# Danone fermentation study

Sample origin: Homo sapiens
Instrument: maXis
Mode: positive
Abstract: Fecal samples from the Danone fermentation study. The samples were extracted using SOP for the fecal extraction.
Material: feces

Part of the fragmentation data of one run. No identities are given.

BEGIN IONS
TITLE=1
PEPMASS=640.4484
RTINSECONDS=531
81.0301 371
128.9564 326
133.0821 337
173.1561 449
184.8815 573
243.9287 314
298.9830 393
311.2935 393
311.3575 337
349.1858 314
434.8774 382
434.9645 348
503.7029 337
560.3293 359
617.4113 326
618.7244 337
636.9244 999
637.1778 382
638.0712 494
638.4073 640
638.4504 640
638.5847 516
END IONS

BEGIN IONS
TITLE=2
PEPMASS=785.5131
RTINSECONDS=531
87.0449 26
226.9499 36
258.1584 8
362.9255 9
365.1472 13
487.3271 8
589.3543 13
734.0038 10
756.4866 15
762.5088 27
763.0037 29
763.5106 28
763.8625 10
763.9993 9
764.1879 12
764.5255 30
781.5468 13
783.0397 125
783.1981 16
783.4294 9
783.5405 143
785.5132 999
END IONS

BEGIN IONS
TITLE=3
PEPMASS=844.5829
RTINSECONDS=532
81.0316 20
158.9698 17
184.8860 29
226.9523 51
291.2229 16
550.9867 15
791.3567 19
797.5668 18
822.2289 30
822.5576 46
823.2366 26
823.5660 38
840.9001 39
841.2335 73
841.5721 89
841.6633 18
841.9054 80
842.1011 86
842.2625 48
842.6161 74
843.0544 16
844.5812 999
END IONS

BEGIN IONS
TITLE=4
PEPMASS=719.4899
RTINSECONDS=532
166.1237 21
184.8848 73
206.1398 35
216.9250 21
226.9520 99
228.9553 26
253.8713 32
259.0849 52
277.2624 21
322.8683 21
412.9152 21
446.7929 39
455.1141 24
489.8583 29
522.9951 23
543.3308 22
571.4921 26
662.7103 29
674.1010 24
717.0134 61
717.5203 45
719.4910 999
END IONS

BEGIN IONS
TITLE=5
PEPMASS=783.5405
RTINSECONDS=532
87.0439 674
158.9664 179
184.8908 286
226.9518 176
316.2024 118
341.1910 124
355.2396 124
357.1931 201
531.3227 179
631.3991 138
710.9879 195
733.5005 242
734.0074 198
762.5109 999
763.0135 727
763.5035 465
764.8478 124
779.4968 286
780.0234 132
780.5096 173
781.5140 132
783.5413 840
END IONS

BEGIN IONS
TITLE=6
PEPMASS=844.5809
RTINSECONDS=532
117.0892 17
184.8896 12
200.9586 19
218.9229 12
226.9501 38
233.1727 15
815.5605 11
822.2209 26
822.5695 32
822.9041 20
823.2401 30
840.8928 25
841.2292 29
841.2723 19
841.3735 11
841.4744 10
841.5577 24
841.8995 39
842.1080 55
842.2274 36
842.5994 75
844.5818 999
END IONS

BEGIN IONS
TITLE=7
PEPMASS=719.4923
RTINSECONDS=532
158.9612 44
175.1310 32
226.9536 86
235.1564 41
239.1277 27
265.1777 25
320.8647 68
337.1034 32
352.8932 24
415.9488 31
448.3027 26
456.8564 29
552.9759 28
567.6693 23
640.8628 30
688.1262 24
698.4807 42
704.5949 24
717.0179 45
717.5242 55
717.8125 26
719.4926 999
END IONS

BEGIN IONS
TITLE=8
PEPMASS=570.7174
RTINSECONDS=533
81.0292 26
90.9785 30
155.0742 25
184.8866 40
216.9346 34
226.9495 31
227.2133 23
227.9550 25
234.0947 24
248.9320 23
285.8172 22
331.2295 29
346.7933 22
442.7351 27
468.8563 23
496.3424 23
546.1058 23
565.4611 24
567.6369 26
567.8082 24
568.3814 23
570.7148 999
END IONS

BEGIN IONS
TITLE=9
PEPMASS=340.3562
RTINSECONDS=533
100.0675 32
129.1072 30
134.9963 41
142.1217 46
149.1310 39
170.9030 66
185.2117 71
224.2060 42
244.8402 35
321.2818 35
338.1048 650
338.2524 55
338.3463 50
340.3575 999
END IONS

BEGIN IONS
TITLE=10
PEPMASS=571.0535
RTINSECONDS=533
99.0790 22
158.9646 25
175.0835 15
184.8890 27
200.9550 36
226.9479 22
227.9530 17
243.9347 21
255.1536 25
267.1855 32
313.1945 14
336.9256 28
365.9547 14
437.3146 16
467.8316 16
512.2360 20
531.3019 15
560.7449 20
567.8425 20
568.0884 15
569.3124 32
571.0540 999
END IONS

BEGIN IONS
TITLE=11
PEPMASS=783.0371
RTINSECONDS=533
87.0442 433
158.9658 107
184.8916 136
200.1224 140
226.9508 297
239.1621 102
258.1625 202
337.0971 102
357.1887 166
458.2950 119
661.4423 114
733.4904 233
739.5015 136
762.5203 519
763.0150 663
763.5239 340
764.0306 133
764.5195 185
779.5142 335
781.0616 119
781.5359 128
783.0350 999
END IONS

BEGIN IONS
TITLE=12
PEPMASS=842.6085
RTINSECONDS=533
158.9647 193
186.1208 137
200.9477 152
226.9511 596
227.9558 119
302.8360 112
331.2227 119
352.8965 119
365.1384 147
506.3480 109
561.3590 142
566.9092 119
679.4649 200
757.0098 114
822.2537 198
822.5671 401
834.5886 155
838.5833 150
839.5829 127
840.2591 172
840.8924 434
842.6109 999
END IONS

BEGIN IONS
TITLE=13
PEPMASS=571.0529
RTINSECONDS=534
81.0280 13
117.0910 32
157.1088 13
175.1357 18
184.8863 24
186.1302 21
226.9540 19
267.1765 14
273.1856 15
322.9568 12
336.9279 11
337.1025 16
360.2509 11
487.3705 13
536.5500 16
567.8877 11
568.3592 15
568.5695 15
569.3186 26
569.4042 18
569.5349 12
571.0532 999
END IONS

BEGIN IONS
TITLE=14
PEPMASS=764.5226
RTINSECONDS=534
81.0320 53
117.0913 54
184.8884 45
186.1276 82
200.1217 50
200.9443 47
226.9552 95
244.1678 69
284.8140 54
294.8716 56
430.9165 72
556.7644 57
626.3892 47
719.5199 50
735.5012 56
744.8522 83
745.1750 170
745.5488 58
761.8754 58
762.5563 120
762.8890 82
764.5283 999
END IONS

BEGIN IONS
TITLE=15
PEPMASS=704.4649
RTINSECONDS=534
158.9660 84
175.1406 50
184.8865 75
216.9223 55
226.9527 233
227.9531 64
337.1025 64
362.9226 171
365.1291 47
410.8854 51
430.9179 141
494.8261 47
498.9011 77
510.8440 48
587.4191 47
596.0193 53
652.4590 47
670.4359 70
700.4971 78
701.9939 155
702.4960 132
704.4727 999
END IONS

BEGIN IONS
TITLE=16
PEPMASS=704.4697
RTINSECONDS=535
90.9766 81
99.0812 52
157.1253 37
184.8853 42
226.9505 296
255.1585 33
285.8100 35
347.7969 44
353.8023 31
365.1361 40
366.1047 30
430.9121 101
498.8936 38
507.6796 30
566.8944 51
653.9570 37
661.2189 32
669.9139 45
681.4608 42
686.4506 32
702.4965 93
704.4702 999
END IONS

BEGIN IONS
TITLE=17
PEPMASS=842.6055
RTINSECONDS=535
87.0438 169
117.0914 169
158.9669 247
184.8883 205
186.1135 239
200.9566 142
216.9221 133
226.9523 397
244.1651 136
389.2544 233
448.2924 139
503.3133 133
564.3754 147
680.4553 139
822.2156 133
822.5727 225
822.9094 211
839.5608 228
840.2842 175
840.5516 189
840.8947 366
842.6009 999
END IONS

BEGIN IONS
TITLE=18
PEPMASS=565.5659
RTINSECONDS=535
81.0299 122
90.9769 170
117.0947 115
158.9638 220
175.1356 83
226.9519 489
281.2916 229
282.2454 86
282.2784 999
283.2791 139
299.2996 140
310.2502 97
310.3118 688
311.3112 294
327.3395 168
362.9274 128
430.9076 151
438.2883 118
447.2944 101
563.3433 122
563.3855 246
565.5716 800
END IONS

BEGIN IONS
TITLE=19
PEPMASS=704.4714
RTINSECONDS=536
90.9777 32
117.0891 27
119.0864 25
157.1184 40
158.9621 69
184.8890 32
226.8733 25
226.9518 102
228.9587 28
337.1039 30
352.7993 25
362.9261 30
365.1334 46
430.9088 40
498.9119 44
652.4480 28
660.4234 28
669.4251 29
681.8946 28
701.9913 124
702.4978 56
704.4698 999
END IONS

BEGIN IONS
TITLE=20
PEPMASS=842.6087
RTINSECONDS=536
117.0941 192
184.8872 223
226.9527 695
256.1600 146
365.1328 261
445.2724 146
447.2965 214
487.3313 239
505.3360 351
563.3774 196
621.4053 329
679.4540 192
737.5071 282
795.5454 251
822.2364 509
833.5988 196
838.6116 146
839.5841 288
839.6212 295
840.9092 481
841.0963 388
842.6093 999
END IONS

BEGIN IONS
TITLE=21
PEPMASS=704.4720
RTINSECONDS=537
90.9768 24
226.9511 145
256.1691 21
264.1824 25
294.9377 20
316.7233 19
365.1360 80
366.1446 22
371.2447 21
430.9117 101
431.9062 34
498.9005 53
566.8845 55
669.4412 25
681.4708 23
681.9775 21
688.5314 22
701.8764 23
701.9927 110
702.4377 35
702.4941 106
704.4732 999
END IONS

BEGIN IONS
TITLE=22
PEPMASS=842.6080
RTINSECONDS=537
117.0917 211
175.1385 233
186.1249 277
226.9508 271
387.2380 271
389.2526 217
430.9158 402
447.2896 223
503.3208 239
505.3334 421
563.3767 242
621.4177 226
677.4277 207
679.4653 258
795.5336 488
822.9023 370
823.2292 277
833.5923 313
839.5754 242
839.9260 211
840.9061 402
842.6051 999
END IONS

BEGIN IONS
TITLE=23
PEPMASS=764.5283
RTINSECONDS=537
81.0369 45
87.0455 45
158.9649 95
184.8900 40
226.9534 203
267.1717 47
313.2039 53
389.2497 42
430.9119 79
467.3058 46
497.3384 47
503.3219 44
525.3466 50
561.3577 40
745.5120 51
761.5373 42
761.8612 51
762.1919 107
762.5207 64
762.5708 58
763.0183 103
764.5261 999
END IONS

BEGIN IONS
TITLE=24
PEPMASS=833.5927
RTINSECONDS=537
90.9739 131
158.9623 240
175.1344 457
186.1307 278
215.1442 515
226.9504 939
233.1734 285
244.1716 166
273.1848 250
291.2188 134
302.2074 214
331.2249 252
362.9225 257
418.2906 177
447.3029 136
505.3273 146
534.3844 126
829.5687 792
830.0563 999
830.5616 305
831.0661 220
831.9034 139
END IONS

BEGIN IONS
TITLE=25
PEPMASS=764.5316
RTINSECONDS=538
87.0450 46
117.0939 68
158.9629 117
186.1264 36
226.9512 93
267.1808 28
354.8959 50
357.1310 30
362.9336 27
373.2545 31
409.2833 34
430.9112 43
438.2859 28
554.3686 35
563.3866 35
728.4577 27
728.9789 31
745.1855 40
761.5766 34
762.1964 72
762.8665 64
764.5262 999
END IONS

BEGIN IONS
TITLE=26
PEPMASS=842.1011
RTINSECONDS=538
117.0907 356
157.1226 157
226.9510 785
233.1786 238
302.2123 178
362.9241 181
430.9084 190
447.2904 362
505.3286 202
561.3452 169
563.3767 181
679.4455 190
738.5111 196
793.5376 175
795.5268 223
822.2392 383
822.5759 287
822.9005 250
837.6031 172
839.5534 211
840.2614 287
842.1049 999
END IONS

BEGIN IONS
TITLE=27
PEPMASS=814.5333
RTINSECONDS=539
87.0451 42
90.9770 26
184.8904 23
200.9472 28
226.9495 75
252.8785 26
380.2457 30
409.2630 28
414.7646 26
554.3732 26
678.6089 54
719.4839 21
785.5015 23
791.5519 34
792.0397 37
792.5303 34
810.5511 24
811.5608 22
812.0607 68
812.4877 26
812.5505 111
814.5334 999
END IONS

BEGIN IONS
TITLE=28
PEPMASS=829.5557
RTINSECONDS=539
175.1293 155
186.1294 107
215.1434 133
226.9530 325
262.2537 105
273.1917 107
320.8671 103
331.2194 167
352.8029 121
360.2528 107
447.2920 229
476.3307 130
505.3354 144
588.5463 98
795.5331 107
806.5483 114
807.5622 103
826.5820 151
826.8947 144
827.1053 96
827.5489 96
829.5539 999
END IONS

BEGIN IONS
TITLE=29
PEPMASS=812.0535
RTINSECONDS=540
81.0308 243
87.0210 153
87.0456 353
158.9621 180
184.8853 283
226.9538 226
337.0993 170
438.2866 166
467.2938 150
496.8390 140
612.4235 183
678.6097 180
763.4992 236
764.1846 203
764.5489 186
791.5473 999
792.0433 453
792.5353 393
808.0372 283
808.5571 193
809.5660 346
812.0646 653
END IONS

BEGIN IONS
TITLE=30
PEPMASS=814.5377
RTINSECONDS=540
87.0452 37
158.9639 11
200.1207 13
200.9520 15
226.9499 12
467.8148 11
678.6049 18
679.6088 10
739.5246 10
763.0118 17
763.8402 14
786.0203 13
791.5333 38
791.9644 11
792.0409 66
792.5394 21
793.0458 11
793.5410 10
810.5492 11
812.0594 105
812.5607 101
814.5383 999
END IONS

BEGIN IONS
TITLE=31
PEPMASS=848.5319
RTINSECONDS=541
815.0403 82
844.5840 732
845.0850 999
845.5892 563
846.0909 188
END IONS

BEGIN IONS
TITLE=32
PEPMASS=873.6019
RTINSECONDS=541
226.9542 367
362.9234 87
430.9157 76
533.2127 76
533.2503 194
534.2623 68
535.2667 78
566.8865 82
587.5600 138
592.2655 292
593.2717 263
594.2792 93
822.2444 75
843.5665 68
844.5833 206
845.0856 217
870.5904 104
870.8608 83
871.1218 133
871.4636 82
871.5703 511
873.6051 999
END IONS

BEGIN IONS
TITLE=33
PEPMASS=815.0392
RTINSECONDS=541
87.0439 41
184.8886 11
200.1285 10
203.1254 12
226.9503 17
229.1480 9
525.3564 10
678.5941 12
747.5018 9
762.5100 17
763.0056 18
763.5195 12
786.0162 10
791.4097 12
791.5352 74
792.0335 43
792.5414 32
793.0421 21
812.0578 112
812.5616 98
813.0633 71
815.0395 999
END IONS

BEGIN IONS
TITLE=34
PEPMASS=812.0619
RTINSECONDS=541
87.0463 227
158.9662 177
226.9516 214
258.1628 119
261.1709 142
287.1835 114
515.3372 142
531.3229 127
601.3845 108
631.4011 127
678.5979 250
705.4478 119
733.4852 112
762.5089 117
763.0212 260
763.5330 183
791.5373 897
792.0397 764
792.5369 331
807.5646 135
808.5216 231
812.0623 999
END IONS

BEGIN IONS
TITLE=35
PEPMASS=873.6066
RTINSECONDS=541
158.9689 50
200.9545 88
216.9251 61
226.9532 200
284.8224 40
326.8958 40
362.9257 92
409.2660 42
430.9092 61
533.2564 263
534.2631 67
566.8790 44
593.2762 352
594.2845 102
679.4746 62
690.8019 47
844.5920 119
845.0745 46
870.6171 64
871.1304 68
871.5710 271
873.6068 999
END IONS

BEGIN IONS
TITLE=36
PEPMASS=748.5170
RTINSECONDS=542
99.0818 81
158.9675 76
184.8882 68
226.9586 51
233.1714 78
524.4628 51
649.4406 59
678.5931 181
679.6128 89
700.5712 49
744.4460 50
744.5045 103
744.8404 491
745.0977 89
745.1856 712
745.5142 377
745.8423 185
746.0474 59
746.1911 69
746.5215 85
746.8721 58
748.5164 999
END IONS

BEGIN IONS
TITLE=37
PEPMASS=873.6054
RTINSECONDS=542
117.0916 36
158.9622 42
184.8953 25
218.9059 33
226.9502 127
533.2491 112
534.2605 26
566.8882 27
592.2712 26
593.2735 157
594.2729 45
764.5137 28
786.5165 25
822.5731 48
844.5784 57
845.0616 29
870.0893 32
871.1406 25
871.5759 163
871.6326 94
872.0750 33
873.6039 999
END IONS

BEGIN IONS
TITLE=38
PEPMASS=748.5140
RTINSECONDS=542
184.8932 49
216.9259 31
218.9181 40
226.9463 94
237.1136 33
265.1797 42
447.2938 38
468.8951 33
561.3835 34
678.6003 184
679.4575 37
679.6108 69
709.0504 31
744.8417 304
745.1755 448
745.3113 36
745.5160 221
745.8438 184
746.1835 79
746.2950 31
746.5475 65
748.5148 999
END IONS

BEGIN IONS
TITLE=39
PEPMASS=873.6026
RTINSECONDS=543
175.1346 42
226.9502 130
273.1823 15
362.9340 25
430.9069 50
459.2153 19
488.8766 14
498.8970 37
533.2551 33
566.8875 30
593.2773 39
594.2847 35
822.8892 15
839.5879 15
844.6047 17
845.0858 20
845.6016 26
870.6533 17
871.1248 77
871.5732 142
871.6316 105
873.6001 999
END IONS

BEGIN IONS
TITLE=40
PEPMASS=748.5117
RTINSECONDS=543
81.0315 36
175.1323 30
200.8579 28
226.9472 53
259.8040 34
337.0946 28
352.7994 34
678.5912 69
680.6171 32
728.2279 31
744.5008 66
744.8356 126
745.0839 29
745.1819 225
745.5109 263
745.8518 69
746.0365 61
746.1732 72
746.2141 33
746.5270 39
746.6397 32
748.5150 999
END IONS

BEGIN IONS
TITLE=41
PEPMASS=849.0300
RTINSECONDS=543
184.8878 104
226.9512 261
284.8094 66
641.8474 56
678.6036 90
791.5251 70
793.0237 62
814.5330 879
815.0320 628
815.4758 70
815.5442 322
816.0562 101
816.5230 74
822.2390 179
822.5762 126
823.2403 104
844.5795 248
845.0812 999
845.5838 872
846.0875 325
846.5944 137
847.1028 64
END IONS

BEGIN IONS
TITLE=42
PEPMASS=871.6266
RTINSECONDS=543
90.9763 173
117.0901 289
158.9635 308
175.1269 210
184.8891 154
186.1195 158
226.9517 999
230.9893 165
362.9276 154
389.2618 154
433.2296 169
533.2535 451
559.5182 158
566.8863 274
592.2780 319
593.2752 661
594.2806 229
634.8817 237
733.6083 147
836.5660 177
867.5889 150
870.0916 199
END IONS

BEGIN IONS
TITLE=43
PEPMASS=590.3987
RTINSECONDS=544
587.5490 999
588.3816 46
588.5500 361
590.3994 458
END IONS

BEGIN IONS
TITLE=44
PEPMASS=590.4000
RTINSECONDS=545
587.5473 900
588.3812 53
588.5526 576
590.4006 999
END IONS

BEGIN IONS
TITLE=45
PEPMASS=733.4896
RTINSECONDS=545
90.9752 43
155.9668 29
158.9610 59
184.8896 41
226.9467 140
234.1620 27
247.8360 30
294.9408 24
319.2131 25
362.9253 115
430.9117 75
498.9034 22
646.9556 29
687.5419 25
709.3199 27
717.5403 24
719.1500 29
730.0535 38
730.5202 48
731.0173 27
731.5131 51
733.4928 999
END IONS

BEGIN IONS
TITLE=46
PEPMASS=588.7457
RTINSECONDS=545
90.9775 441
117.0870 410
157.1089 641
175.1286 504
184.1110 420
186.1232 368
216.9275 504
226.9488 999
244.1667 536
247.8328 441
252.8743 420
313.2013 525
467.8272 431
487.3138 357
557.5459 557
584.0726 357
585.4691 809
586.5907 379
588.7415 736
END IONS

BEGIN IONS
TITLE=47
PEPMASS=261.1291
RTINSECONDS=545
90.9754 100
91.9799 22
160.0845 18
161.0908 42
201.1340 31
204.1118 18
207.1223 17
215.0240 27
217.1034 29
227.1415 22
229.1306 21
245.1564 57
261.1308 999
END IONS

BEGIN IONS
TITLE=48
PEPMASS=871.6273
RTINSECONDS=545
99.0802 163
117.0910 231
158.9630 173
175.1326 143
226.9507 999
302.2005 184
331.2162 143
363.9320 163
533.2521 411
534.2641 180
566.8868 411
592.2645 177
593.2788 425
594.2781 190
679.4798 221
732.6621 265
734.6454 139
785.4889 153
796.5441 194
869.5831 156
870.1124 197
871.6219 958
END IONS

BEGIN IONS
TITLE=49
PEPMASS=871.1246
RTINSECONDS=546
117.0881 254
175.1346 281
226.9520 633
233.1760 312
313.1945 268
331.2242 250
533.2571 370
534.2531 299
592.2564 268
592.3009 219
593.2758 616
594.2820 388
679.4630 312
719.4825 312
785.5090 263
836.5716 308
844.0654 205
866.1148 250
866.1638 268
867.5746 598
869.5648 361
871.1257 999
END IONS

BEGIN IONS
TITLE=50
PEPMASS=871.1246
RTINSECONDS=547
87.0445 361
117.0897 193
158.9632 349
184.8891 205
200.9539 225
226.9500 999
244.1644 309
270.7128 217
294.9381 177
331.2085 180
533.2694 205
563.3782 341
593.2824 622
594.2679 490
622.4094 273
679.4513 233
732.6495 273
786.0201 321
786.5203 193
822.5651 281
850.0665 241
871.1229 815
END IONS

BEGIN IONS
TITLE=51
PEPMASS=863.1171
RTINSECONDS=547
87.0436 262
115.0703 241
117.0908 377
175.1268 228
184.8904 262
200.9562 200
216.9186 197
226.9487 309
244.1653 384
273.1865 207
302.2112 245
302.7121 394
320.8711 251
331.2299 200
505.3459 336
841.5240 211
841.9265 330
842.5833 248
858.5856 231
859.0767 999
859.5774 313
860.1066 262
END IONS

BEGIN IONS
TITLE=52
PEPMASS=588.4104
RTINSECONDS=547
81.0305 845
90.9763 367
115.0775 360
117.0851 294
158.9615 323
175.1272 287
185.8852 287
186.1210 999
215.1473 727
216.9156 301
247.8306 558
352.8042 669
452.8714 375
505.3241 272
554.5706 272
574.0564 272
581.5775 301
585.1526 323
END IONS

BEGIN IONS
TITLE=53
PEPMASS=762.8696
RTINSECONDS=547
117.0916 450
158.9620 514
175.1316 391
184.8914 532
226.9528 999
247.8359 240
284.8090 234
352.7978 304
389.2562 316
420.8831 245
430.9198 602
488.8806 397
496.3291 316
505.3350 391
556.7678 456
563.3849 397
661.4503 403
733.4899 362
737.5118 386
741.9609 292
757.8776 362
759.5010 538
END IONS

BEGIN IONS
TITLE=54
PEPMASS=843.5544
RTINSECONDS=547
87.0451 60
226.9514 79
336.9255 31
540.8832 34
763.8607 32
820.5241 67
821.0502 40
821.5562 33
822.2266 31
822.5806 56
839.5573 38
839.9213 71
840.5017 45
840.8097 47
840.9009 107
841.0764 87
841.2294 167
841.3251 32
841.5820 566
841.6599 43
841.9150 462
843.5543 999
END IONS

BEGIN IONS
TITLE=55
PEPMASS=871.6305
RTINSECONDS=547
117.0899 194
175.1300 145
184.8898 208
226.9507 580
233.1835 216
313.1990 202
331.2061 208
387.2352 120
415.2743 131
533.2537 183
559.5148 235
563.3757 167
593.2822 200
678.4593 186
732.6315 298
737.5013 244
738.4992 148
785.5220 172
795.5533 175
868.6713 142
870.1173 274
871.6274 999
END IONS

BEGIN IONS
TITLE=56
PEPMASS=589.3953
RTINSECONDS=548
215.1533 44
226.9484 50
247.8287 59
313.1969 58
320.8634 43
587.5483 999
589.3939 309
END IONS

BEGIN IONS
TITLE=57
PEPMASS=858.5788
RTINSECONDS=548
117.0893 145
158.9632 108
175.1353 116
184.8900 168
215.1447 159
226.9491 320
244.1546 112
273.1805 103
302.2104 93
331.7377 108
352.8052 105
352.8966 134
437.8773 85
563.3686 130
679.4518 147
841.9133 143
854.5867 132
855.5249 97
855.5736 91
856.0834 105
856.4877 114
858.5789 999
END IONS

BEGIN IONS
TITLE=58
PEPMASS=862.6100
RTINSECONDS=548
101.0988 150
117.0915 341
175.1319 175
184.8876 161
215.1501 286
226.9513 433
244.1684 247
252.8759 166
302.2085 228
352.8074 186
505.2957 133
563.3754 144
592.8198 142
679.4644 239
795.5462 147
841.5873 233
841.9052 133
858.5862 577
859.0844 999
859.5754 458
860.1016 178
860.5946 230
END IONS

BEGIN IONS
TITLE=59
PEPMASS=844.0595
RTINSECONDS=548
87.0433 36
200.1233 22
226.9503 49
229.1420 26
814.5396 39
820.5615 56
821.0591 70
821.5594 35
822.2297 30
822.5756 21
839.9288 25
840.5241 18
840.9144 47
841.0830 119
841.1798 20
841.2353 90
841.5832 299
841.7140 24
841.9199 312
842.0925 58
842.2555 218
844.0606 999
END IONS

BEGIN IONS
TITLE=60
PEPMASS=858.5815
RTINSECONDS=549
101.0990 128
117.0910 109
158.9605 107
175.1319 150
226.9532 198
244.1629 118
273.1966 213
284.8164 83
302.2079 176
313.1964 98
320.8718 120
467.7956 98
556.6755 98
563.3829 137
778.5301 100
834.5826 104
836.2130 89
841.5840 122
854.5805 87
856.5423 115
856.6221 218
858.5809 999
END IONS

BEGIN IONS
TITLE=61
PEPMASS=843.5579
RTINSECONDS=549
87.0442 22
158.9628 12
200.9509 12
226.9531 22
792.0377 12
820.5518 58
821.0608 42
821.5654 31
822.2497 14
822.5906 12
839.9279 15
840.2776 17
840.6039 12
840.9072 43
840.9996 14
841.0787 96
841.2057 22
841.4871 14
841.5804 235
841.6803 15
841.9190 131
843.5585 999
END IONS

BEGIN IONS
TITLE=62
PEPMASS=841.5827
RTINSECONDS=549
87.0438 130
163.0072 38
226.9511 126
320.8635 42
545.3585 41
573.3664 44
589.3699 41
647.4229 63
717.4886 40
764.5067 50
784.5579 43
791.5350 66
797.5453 84
820.5532 368
821.0521 256
821.5602 250
822.0568 112
837.5648 70
838.6182 85
839.1238 39
839.5353 53
841.5806 999
END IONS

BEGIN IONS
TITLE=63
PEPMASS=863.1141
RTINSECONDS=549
99.0793 256
115.0778 164
117.0926 348
215.1468 500
216.9211 232
226.9507 538
244.1618 202
273.1828 277
302.2098 214
360.2491 196
362.9265 164
390.2491 193
430.9064 193
447.2948 170
764.5286 166
836.5587 166
841.5723 297
858.5852 550
859.0788 999
859.5752 767
860.0734 241
860.5977 345
END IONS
